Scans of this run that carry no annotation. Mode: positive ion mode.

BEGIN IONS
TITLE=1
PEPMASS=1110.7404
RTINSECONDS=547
145.102 2
227.172 2
296.185 3
549.476 3
550.500 3
976.705 3
1106.720 2
1107.713 2
1108.726 6
1110.748 100
END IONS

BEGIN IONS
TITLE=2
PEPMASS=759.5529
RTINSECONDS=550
133.095 6
184.074 5
231.010 7
280.200 7
331.116 7
353.103 7
369.302 13
512.170 7
521.280 7
759.558 100
END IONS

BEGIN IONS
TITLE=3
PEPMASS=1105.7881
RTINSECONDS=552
156.102 72
228.178 70
285.220 62
680.490 65
1088.771 85
1089.772 57
1090.771 94
1100.767 65
1101.762 89
1102.772 100
END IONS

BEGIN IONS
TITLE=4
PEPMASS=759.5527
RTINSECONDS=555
277.181 2
345.229 2
369.291 3
409.266 2
451.312 3
641.398 2
756.471 3
756.534 2
757.482 2
759.557 100
END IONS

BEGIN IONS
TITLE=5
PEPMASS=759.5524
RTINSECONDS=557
184.075 1
225.043 1
324.705 1
369.295 1
381.229 1
532.065 1
578.226 1
685.275 1
757.622 1
759.557 100
END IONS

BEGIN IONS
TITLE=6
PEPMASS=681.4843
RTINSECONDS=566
175.970 2
287.100 2
426.247 3
484.229 3
637.255 2
651.485 8
652.486 4
678.479 3
679.435 6
681.491 100
END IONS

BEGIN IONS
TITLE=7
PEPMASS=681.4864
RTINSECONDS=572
291.226 1
337.228 1
467.293 1
472.727 1
621.397 1
649.469 1
651.478 7
652.489 4
679.413 9
681.492 100
END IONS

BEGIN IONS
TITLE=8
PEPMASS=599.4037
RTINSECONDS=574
109.100 100
119.086 30
135.119 24
147.081 47
157.101 41
173.097 23
173.129 26
207.116 33
429.278 35
599.408 65
END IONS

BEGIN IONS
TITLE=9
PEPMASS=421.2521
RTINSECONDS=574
153.056 7
171.140 12
238.184 4
257.150 4
298.793 5
373.450 4
398.175 5
418.329 4
421.257 100
END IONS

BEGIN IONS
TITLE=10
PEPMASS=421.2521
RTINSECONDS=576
125.064 3
153.054 15
157.096 6
171.136 9
197.131 4
197.785 4
309.041 4
309.127 5
419.324 3
421.256 100
END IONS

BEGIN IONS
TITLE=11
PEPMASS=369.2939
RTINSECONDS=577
93.068 3
119.088 3
155.138 4
165.926 4
254.279 3
282.280 8
324.288 12
367.302 3
369.297 100
END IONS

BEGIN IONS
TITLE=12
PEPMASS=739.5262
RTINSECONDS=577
93.069 2
369.292 3
403.495 3
603.240 3
709.522 10
710.521 3
723.681 3
735.506 2
736.462 3
739.531 100
END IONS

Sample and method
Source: Cyanobacteria
Mass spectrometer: maXis
Preparation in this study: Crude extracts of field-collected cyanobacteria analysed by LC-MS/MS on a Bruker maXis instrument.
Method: maXis LC-MS/MS
Material: field-collected marine cyanobacteria crude extract
Dataset: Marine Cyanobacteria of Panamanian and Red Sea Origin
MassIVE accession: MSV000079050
